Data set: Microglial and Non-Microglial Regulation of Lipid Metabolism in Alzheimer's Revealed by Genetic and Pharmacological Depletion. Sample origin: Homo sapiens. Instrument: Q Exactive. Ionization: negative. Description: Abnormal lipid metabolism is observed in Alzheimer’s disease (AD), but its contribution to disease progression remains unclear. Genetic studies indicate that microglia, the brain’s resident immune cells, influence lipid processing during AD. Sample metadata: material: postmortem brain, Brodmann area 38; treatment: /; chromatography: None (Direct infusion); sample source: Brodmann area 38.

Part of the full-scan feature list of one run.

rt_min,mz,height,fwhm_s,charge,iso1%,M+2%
2.94,876.616,4.6e5,6,-,-,-
2.94,592.943,4.1e5,10,-,-,-
2.94,955.556,4.0e5,10,-,-,-
2.94,736.981,3.9e5,7,-,-,-
2.94,987.833,3.9e5,36,-,-,-
2.94,737.989,3.8e5,15,-,-,-
2.94,659.941,3.5e5,10,-,-,-
2.94,834.555,3.2e5,10,1,56,-
2.94,774.521,3.1e5,4,-,-,-
2.94,709.937,2.9e5,7,-,-,-
2.94,761.510,2.8e5,10,-,-,-
2.94,982.835,2.6e5,10,1,31,-
2.94,735.974,2.5e5,2,-,-,-
2.94,913.573,2.4e5,7,-,-,-
2.94,918.657,2.3e5,10,-,-,-
2.94,725.931,2.2e5,51,-,-,-
2.94,775.928,2.1e5,10,-,-,-
2.94,833.545,2.1e5,7,-,-,-
2.94,626.945,2.0e5,10,-,-,-
2.94,690.939,2.0e5,7,-,-,-
2.94,916.844,1.9e5,7,-,-,-
2.94,750.996,1.8e5,5,2,67,-
2.94,712.479,1.7e5,3,-,-,-
2.94,926.925,1.7e5,10,-,-,-
2.94,747.473,1.7e5,7,-,-,-
2.94,794.562,1.7e5,4,-,-,-
2.94,776.935,1.7e5,4,-,-,-
2.94,590.946,1.7e5,4,-,-,-
2.94,942.918,1.7e5,10,-,-,-
2.94,624.948,1.7e5,36,-,-,-
2.94,749.472,1.6e5,4,-,-,-
2.94,858.920,1.5e5,4,-,-,-
2.94,687.289,1.5e5,16,-,-,-
2.94,772.516,1.5e5,4,-,-,-
2.94,808.659,1.5e5,15,-,-,-
2.94,975.913,1.5e5,3,-,-,-
2.94,581.948,1.4e5,8,-,-,-
2.94,764.517,1.4e5,12,-,-,-
2.94,641.942,1.3e5,4,-,-,-
2.94,591.945,1.3e5,8,-,-,-
2.94,938.825,1.2e5,3,-,-,-
2.94,856.502,1.2e5,5,-,-,-
2.94,795.511,1.2e5,3,-,-,-
2.94,936.929,1.1e5,9,-,-,-
2.94,713.989,1.1e5,8,-,-,-
2.94,610.445,1.1e5,12,-,-,-
2.94,758.929,1.1e5,7,-,-,-
2.94,875.604,1.1e5,10,-,-,-
2.94,791.932,1.1e5,10,-,-,-
2.94,810.558,1.1e5,7,1,67,-
2.94,745.496,1.0e5,20,-,-,-
2.94,853.571,9.6e4,6,-,-,-
2.94,713.304,9.6e4,4,-,-,-
2.94,826.552,9.6e4,8,-,-,-
2.94,983.587,9.3e4,28,-,-,-
2.94,973.829,8.9e4,15,-,-,-
2.94,770.946,8.9e4,7,-,-,-
2.94,922.648,8.8e4,31,-,-,-
2.94,566.948,8.6e4,4,-,-,-
2.94,715.320,8.5e4,16,-,-,-
2.94,594.374,8.5e4,24,2,86,-
2.94,658.376,8.4e4,22,-,-,-
2.94,630.954,8.4e4,29,-,-,-
2.94,888.661,8.4e4,17,-,-,-
2.94,960.927,8.3e4,7,-,-,-
2.94,760.435,8.3e4,12,-,-,-
2.94,645.906,8.0e4,7,-,-,-
2.94,628.538,7.8e4,5,-,-,-
2.94,606.374,7.1e4,6,-,-,-
2.94,740.935,6.9e4,28,-,-,-
2.94,746.482,6.8e4,14,-,-,-
2.94,872.530,6.8e4,10,-,-,-
2.94,838.586,6.3e4,35,-,-,-
2.95,825.924,2.2e5,4,-,-,-
2.95,658.944,1.2e5,4,-,-,-
2.95,643.441,1.2e5,4,-,-,-
2.95,640.942,1.0e5,4,-,-,-
2.95,990.916,6.3e4,7,-,-,-
2.95,774.931,6.3e4,10,-,-,-
2.96,722.966,9.3e4,6,-,-,-
2.97,892.922,1.9e5,10,-,-,-
2.97,625.938,1.9e5,15,-,-,-
2.97,809.930,1.1e5,7,-,-,-
2.97,843.427,7.0e4,9,-,-,-
3.00,650.937,6.9e4,12,-,-,-
3.03,567.945,1.3e5,25,-,-,-
3.03,780.944,8.7e4,7,-,-,-
3.04,971.551,8.4e4,31,-,-,-
3.04,588.274,7.0e4,4,-,-,-
3.05,788.573,1.2e5,3,-,-,-
3.06,792.929,2.6e5,6,-,-,-
3.06,853.838,9.9e4,7,-,-,-
3.06,994.877,6.8e4,4,-,-,-
3.06,782.490,6.3e4,5,-,-,-
3.07,874.924,7.1e4,5,-,-,-
3.08,915.489,2.9e5,18,-,-,-
3.08,557.058,1.9e5,3,-,-,-
3.08,712.479,1.6e5,12,-,-,-
3.08,680.951,1.6e5,36,-,-,-
3.08,575.941,1.4e5,16,-,-,-
3.08,745.496,1.2e5,4,-,-,-
3.08,683.588,1.1e5,14,-,-,-
3.08,788.575,1.1e5,3,-,-,-
3.08,912.561,1.0e5,20,-,-,-
3.08,813.576,9.3e4,12,-,-,-
3.08,568.434,8.6e4,29,-,-,-
3.08,996.554,8.5e4,12,-,-,-
3.08,760.981,8.1e4,7,2,142,-
3.08,973.829,7.9e4,17,-,-,-
3.08,956.915,7.6e4,10,-,-,-
3.08,678.902,7.6e4,19,-,-,-
3.08,622.952,7.3e4,16,-,-,-
3.08,605.366,6.2e4,9,2,78,-
3.09,625.938,2.1e5,15,-,-,-
3.09,617.941,1.6e5,14,-,-,-
3.09,660.442,1.3e5,26,-,-,-
3.09,822.521,1.3e5,6,-,-,-
3.09,779.572,1.3e5,10,-,-,-
3.09,758.928,1.2e5,4,-,-,-
3.09,828.569,1.1e5,10,-,-,-
3.09,645.444,8.8e4,14,-,-,-
3.09,700.410,7.7e4,8,-,-,-
3.09,589.180,7.7e4,12,-,-,-
3.09,909.922,7.6e4,5,-,-,-
3.09,684.535,7.0e4,6,-,-,-
3.09,628.906,6.5e4,25,-,-,-
3.10,826.427,1.0e5,15,-,-,-
3.11,761.989,7.1e4,24,-,-,-
3.12,792.524,6.3e4,3,-,-,-
3.13,742.933,3.3e5,41,-,-,-
3.13,845.639,1.3e5,14,-,-,-
3.13,859.926,1.0e5,11,-,-,-
3.13,788.572,1.0e5,6,-,-,-
3.13,722.447,9.1e4,12,-,-,-
3.13,565.515,7.4e4,13,-,-,-
3.14,701.525,1.8e5,4,-,-,-
3.14,657.480,1.3e5,3,-,-,-
3.14,791.533,1.2e5,5,-,-,-
3.14,723.490,7.2e4,8,-,-,-
3.15,978.543,1.1e5,14,-,-,-
3.16,692.936,4.0e5,25,-,-,-
3.16,972.826,3.9e5,36,-,-,-
3.16,908.633,2.3e5,12,-,-,-
3.16,786.560,2.2e5,14,-,-,-
3.16,675.935,2.1e5,10,-,-,-
3.16,726.939,1.8e5,10,-,-,-
3.16,735.472,1.8e5,32,-,-,-
3.16,790.932,1.5e5,38,-,-,-
3.16,575.439,1.5e5,10,-,-,-
3.16,810.558,1.3e5,9,-,-,-
3.16,968.935,1.0e5,17,-,-,-
3.16,752.004,1.0e5,4,-,-,-
3.16,889.569,1.0e5,7,-,-,-
3.16,625.949,9.1e4,8,-,-,-
3.16,876.423,8.9e4,12,-,-,-
3.16,817.496,8.8e4,4,-,-,-
3.16,787.848,8.7e4,12,-,-,-
3.16,767.931,8.5e4,4,-,-,-
3.16,710.464,8.4e4,8,2,73,-
3.16,819.511,8.0e4,18,-,-,-
3.16,859.422,6.9e4,8,-,-,-
3.16,674.943,6.7e4,39,-,-,-
3.17,826.933,2.1e5,39,-,-,-
3.17,941.797,1.4e5,17,-,-,-
3.17,641.942,1.2e5,5,-,-,-
3.17,738.954,1.1e5,41,-,-,-
3.17,856.923,1.0e5,10,-,-,-
3.17,846.542,9.6e4,10,1,51,-
3.17,708.940,8.9e4,12,-,-,-
3.17,577.450,7.2e4,10,-,-,-
3.17,893.423,6.9e4,11,-,-,-
3.17,628.538,6.4e4,12,-,-,-
3.17,782.491,6.2e4,3,-,-,-
3.17,710.440,1.1e5,7,-,-,-
3.17,722.966,6.9e4,14,-,-,-
3.18,595.910,7.3e4,21,-,-,-
3.19,774.931,7.7e4,9,-,-,-
3.19,974.913,7.2e4,7,-,-,-
3.19,676.437,6.4e4,8,-,-,-
3.19,588.274,6.4e4,12,-,-,-
3.20,693.439,1.1e5,44,-,-,-
3.23,593.445,1.5e5,13,-,-,-
3.23,860.934,1.5e5,38,-,-,-
3.23,808.923,1.4e5,5,-,-,-
3.23,841.925,9.2e4,14,-,-,-
3.23,926.418,8.7e4,20,-,-,-
3.23,627.447,7.3e4,14,-,-,-
3.24,716.517,9.9e4,14,-,-,-
3.24,667.938,9.4e4,5,-,-,-
3.24,795.565,7.3e4,7,-,-,-
3.24,830.527,6.6e4,14,-,-,-
3.24,560.243,6.4e4,13,-,-,-
3.25,558.950,1.5e5,17,-,-,-
3.25,700.934,6.4e4,10,-,-,-
3.26,746.527,6.4e4,28,-,-,-
3.30,875.921,2.3e5,6,-,-,-
3.30,580.958,2.1e5,68,-,-,-
3.30,809.930,1.4e5,11,-,-,-
3.30,741.936,9.9e4,29,-,-,-
3.30,991.910,9.2e4,7,-,-,-
3.30,930.626,9.1e4,13,-,-,-
3.30,847.545,7.3e4,6,-,-,-
3.30,809.426,6.5e4,7,-,-,-
3.30,556.312,6.3e4,7,-,-,-
3.30,765.520,6.2e4,17,-,-,-
3.31,793.430,1.0e5,24,-,-,-
3.31,668.957,7.4e4,42,-,-,-
3.32,576.949,3.0e5,29,-,-,-
3.32,608.947,1.4e5,11,-,-,-
3.32,780.524,9.1e4,7,1,57,-
3.33,889.572,1.2e5,5,-,-,-
3.33,575.952,1.1e5,28,-,-,-
3.33,768.950,1.1e5,14,-,-,-
3.33,788.575,1.1e5,4,-,-,-
3.33,565.278,1.1e5,14,-,-,-
3.33,756.930,1.0e5,22,-,-,-
3.33,909.418,9.8e4,6,-,-,-
3.33,717.934,9.3e4,25,-,-,-
3.33,625.949,9.1e4,4,-,-,-
3.33,750.930,8.0e4,7,-,-,-
3.33,714.494,7.6e4,15,-,-,-
3.33,981.570,7.1e4,7,-,-,-
3.33,863.649,6.6e4,6,-,-,-
3.34,791.533,1.4e5,6,-,-,-
3.34,724.522,7.4e4,22,-,-,-
3.34,684.499,6.3e4,12,-,-,-
3.35,747.490,6.2e4,10,-,-,-
3.37,730.496,7.6e4,5,-,-,-
3.38,909.922,6.2e4,23,-,-,-
3.38,609.448,6.5e4,5,-,-,-
3.38,720.512,6.2e4,11,-,-,-
3.39,724.940,1.0e5,33,-,-,-
3.39,988.834,7.0e4,3,-,-,-
3.40,713.304,1.0e5,13,-,-,-
3.40,834.942,9.2e4,41,-,-,-
3.40,565.515,8.3e4,11,-,-,-
3.40,826.553,7.3e4,39,-,-,-
3.40,577.450,6.3e4,10,-,-,-
3.43,759.933,2.1e5,14,-,-,-
3.43,925.918,1.7e5,5,-,-,-
3.43,812.573,1.6e5,19,-,-,-
3.43,762.514,1.0e5,7,-,-,-
3.43,605.366,9.1e4,8,-,-,-
3.43,844.599,8.7e4,8,-,-,-
3.43,620.915,7.6e4,7,-,-,-
3.43,589.180,7.5e4,8,-,-,-
3.43,678.902,6.7e4,14,-,-,-
3.43,551.950,6.7e4,12,-,-,-
3.43,760.981,6.6e4,15,-,-,-
3.44,750.492,1.9e5,4,-,-,-
3.44,676.942,1.5e5,8,-,-,-
3.44,560.449,1.4e5,14,-,-,-
3.44,752.842,1.2e5,11,-,-,-
3.44,788.574,1.2e5,6,-,-,-
3.44,907.526,8.2e4,9,-,-,-
3.44,891.923,7.9e4,5,-,-,-
3.44,684.939,7.8e4,30,-,-,-
3.44,710.439,7.3e4,5,-,-,-
3.44,924.921,6.4e4,7,-,-,-
3.44,650.937,6.2e4,3,-,-,-
3.45,752.004,7.1e4,14,-,-,-
3.45,700.933,6.9e4,4,-,-,-
3.45,793.495,6.9e4,27,-,-,-
3.47,573.307,1.8e5,17,-,-,-
3.47,628.366,1.7e5,13,-,-,-
3.47,788.574,1.1e5,6,-,-,-
3.49,676.437,7.4e4,6,-,-,-
3.49,628.906,6.3e4,19,-,-,-
3.52,708.941,9.4e4,20,-,-,-
3.52,830.527,7.0e4,16,-,-,-
3.53,642.940,4.1e5,36,-,-,-
3.53,686.851,1.5e5,4,-,-,-
3.53,938.825,1.1e5,6,-,-,-
3.53,934.934,1.1e5,19,-,-,-
3.53,798.524,8.3e4,40,-,-,-
3.54,710.439,8.8e4,7,2,74,-
3.54,710.464,7.7e4,15,-,-,-
3.55,795.566,7.1e4,13,-,-,-
3.56,725.989,3.3e5,36,-,-,-
3.56,918.656,2.7e5,42,-,-,-
3.56,958.912,1.6e5,14,-,-,-
3.56,995.550,1.5e5,11,-,-,-
3.56,602.313,1.5e5,4,-,-,-
3.56,908.916,1.4e5,41,-,-,-
3.56,743.435,1.2e5,18,-,-,-
3.56,658.944,1.2e5,20,-,-,-
3.56,810.558,1.0e5,8,-,-,-
3.56,761.989,9.5e4,6,-,-,-
3.56,890.924,9.0e4,18,1,90,-
3.56,941.915,8.9e4,42,-,-,-
3.56,747.490,8.7e4,5,-,-,-
3.56,560.243,7.4e4,6,-,-,-
3.56,672.875,7.1e4,4,-,-,-
3.56,665.434,6.7e4,8,-,-,-
3.56,983.587,6.7e4,9,-,-,-
3.56,563.499,6.6e4,4,-,-,-
3.56,629.369,6.6e4,7,-,-,-
3.56,684.535,6.5e4,8,-,-,-
3.56,858.651,6.4e4,6,-,-,-
3.57,683.495,1.5e5,8,-,-,-
3.57,711.472,1.4e5,10,-,-,-
3.57,791.533,1.2e5,7,-,-,-
3.57,647.459,8.8e4,5,-,-,-
3.57,956.915,6.8e4,17,-,-,-
3.58,728.554,1.3e5,17,-,-,-
3.58,811.561,8.1e4,14,-,-,-
3.61,800.925,6.7e4,10,-,-,-
3.61,578.270,6.3e4,6,-,-,-
3.62,774.932,6.4e4,5,-,-,-
3.63,557.058,1.6e5,4,-,-,-
3.63,926.418,8.5e4,10,-,-,-
3.63,598.492,6.7e4,6,-,-,-
3.64,906.652,8.9e4,20,-,-,-
3.64,988.835,7.7e4,7,-,-,-
3.64,909.417,7.1e4,5,2,69,-
3.64,768.525,7.1e4,5,-,-,-
3.64,975.774,6.5e4,5,-,-,-
3.64,851.556,6.4e4,4,-,-,-
3.64,869.547,6.2e4,12,-,-,-
3.66,889.573,1.3e5,10,-,-,-
3.66,788.575,1.0e5,5,-,-,-
3.66,824.931,7.4e4,35,-,-,-
3.66,581.429,7.3e4,5,-,-,-
3.66,595.910,6.9e4,8,-,-,-
3.66,722.967,6.9e4,5,-,-,-
3.70,791.533,1.2e5,7,-,-,-
3.72,730.496,6.6e4,7,-,-,-
3.75,566.437,1.6e5,6,-,-,-
3.76,788.574,9.1e4,4,-,-,-
3.76,941.797,8.7e4,6,-,-,-
3.76,768.525,8.2e4,4,-,-,-
3.76,761.989,7.1e4,9,-,-,-
3.76,792.523,6.3e4,4,-,-,-
3.78,746.527,6.3e4,4,-,-,-
3.79,794.540,3.3e5,5,1,47,-
3.79,918.655,2.6e5,5,-,-,-
3.79,741.936,1.0e5,7,-,-,-
3.79,565.514,6.7e4,4,-,-,-
3.79,776.502,6.4e4,7,-,-,-
3.79,559.055,6.4e4,5,-,-,-
3.79,620.860,6.2e4,7,-,-,-
3.79,565.433,3.9e5,5,-,-,-
3.79,977.541,1.5e5,3,-,-,-
3.79,557.058,1.5e5,5,-,-,-
3.79,747.473,1.2e5,4,-,-,-
3.79,643.441,1.2e5,6,-,-,-
3.79,973.775,1.1e5,5,-,-,-
3.79,575.439,1.1e5,5,-,-,-
3.79,938.825,1.0e5,5,-,-,-
3.79,591.946,9.3e4,8,-,-,-
3.79,970.931,8.4e4,5,-,-,-
3.79,606.373,7.9e4,7,-,-,-
3.79,820.556,6.8e4,6,-,-,-
3.79,714.996,6.6e4,5,-,-,-
3.79,872.833,6.6e4,4,-,-,-
3.79,665.434,6.3e4,5,-,-,-
3.80,708.431,6.5e5,5,1,44,26
3.80,972.826,4.0e5,5,1,20,-
3.80,600.507,1.8e5,5,1,51,-
3.80,567.431,1.4e5,3,-,-,-
3.80,891.922,8.9e4,4,-,-,-
3.80,708.931,7.3e4,6,-,-,-
3.80,627.447,6.7e4,3,-,-,-
3.81,593.445,9.8e4,5,-,-,-
3.81,819.511,6.8e4,16,-,-,-
3.82,791.533,1.0e5,8,-,-,-
3.85,793.551,6.7e4,8,-,-,-
3.86,626.440,6.8e4,4,-,-,-
3.90,841.928,7.1e4,3,-,-,-
3.94,807.529,1.4e5,3,-,-,-
3.94,567.945,1.2e5,3,-,-,-
3.94,888.661,7.2e4,14,-,-,-
3.94,849.633,6.5e4,3,-,-,-
3.95,605.868,9.8e4,3,-,-,-
3.95,708.940,9.3e4,5,-,-,-
